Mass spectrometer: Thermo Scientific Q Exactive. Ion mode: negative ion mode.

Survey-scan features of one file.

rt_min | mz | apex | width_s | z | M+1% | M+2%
10.31 | 280.036 | 2.4e5 | 26 | - | - | -
10.31 | 244.084 | 4.8e4 | 29 | - | - | -
10.32 | 115.004 | 8.6e4 | 54 | - | - | -
10.34 | 132.086 | 5.1e4 | 41 | - | - | -
10.36 | 119.077 | 6.5e4 | 8 | - | - | -
10.36 | 158.082 | 4.8e4 | 4 | - | - | -
10.36 | 121.039 | 4.6e4 | 37 | - | - | -
10.36 | 92.034 | 3.6e4 | 12 | - | - | -
10.37 | 141.071 | 2.3e5 | 7 | - | - | -
10.37 | 97.000 | 1.1e5 | 7 | - | - | -
10.37 | 83.049 | 4.5e4 | 26 | - | - | -
10.40 | 243.083 | 3.2e5 | 29 | - | - | -
10.40 | 122.985 | 1.3e5 | 31 | - | - | -
10.40 | 324.083 | 7.5e4 | 25 | - | - | -
10.41 | 140.964 | 2.2e5 | 11 | - | - | -
10.41 | 241.959 | 4.1e4 | 25 | - | - | -
10.41 | 118.993 | 3.9e4 | 18 | - | - | -
10.45 | 97.000 | 9.3e4 | 12 | - | - | -
10.47 | 335.025 | 3.5e4 | 12 | - | - | -
10.48 | 334.026 | 2.0e5 | 10 | - | - | -
10.48 | 670.063 | 6.0e4 | 12 | - | - | -
10.48 | 672.059 | 3.4e4 | 10 | - | - | -
10.49 | 689.046 | 3.7e4 | 9 | - | - | -
10.52 | 305.069 | 3.1e5 | 15 | 2 | 22 | -
10.52 | 140.963 | 2.2e5 | 9 | - | - | -
10.52 | 333.531 | 9.5e4 | 13 | - | - | -
10.52 | 123.858 | 6.7e4 | 16 | - | - | -
10.52 | 125.855 | 5.2e4 | 16 | - | - | -
10.52 | 671.055 | 5.2e4 | 9 | - | - | -
10.52 | 633.126 | 4.7e4 | 14 | - | - | -
10.52 | 334.528 | 4.2e4 | 12 | - | - | -
10.53 | 182.922 | 6.0e4 | 32 | - | - | -
10.54 | 105.955 | 1.7e5 | 28 | - | - | -
10.55 | 156.998 | 6.2e4 | 18 | - | - | -
10.56 | 123.946 | 6.7e4 | 24 | - | - | -
10.57 | 105.955 | 1.8e5 | 6 | - | - | -
10.57 | 125.945 | 5.1e4 | 24 | - | - | -
10.58 | 123.858 | 5.5e4 | 5 | - | - | -
10.58 | 125.855 | 4.2e4 | 5 | - | - | -
10.60 | 140.964 | 1.9e5 | 5 | - | - | -
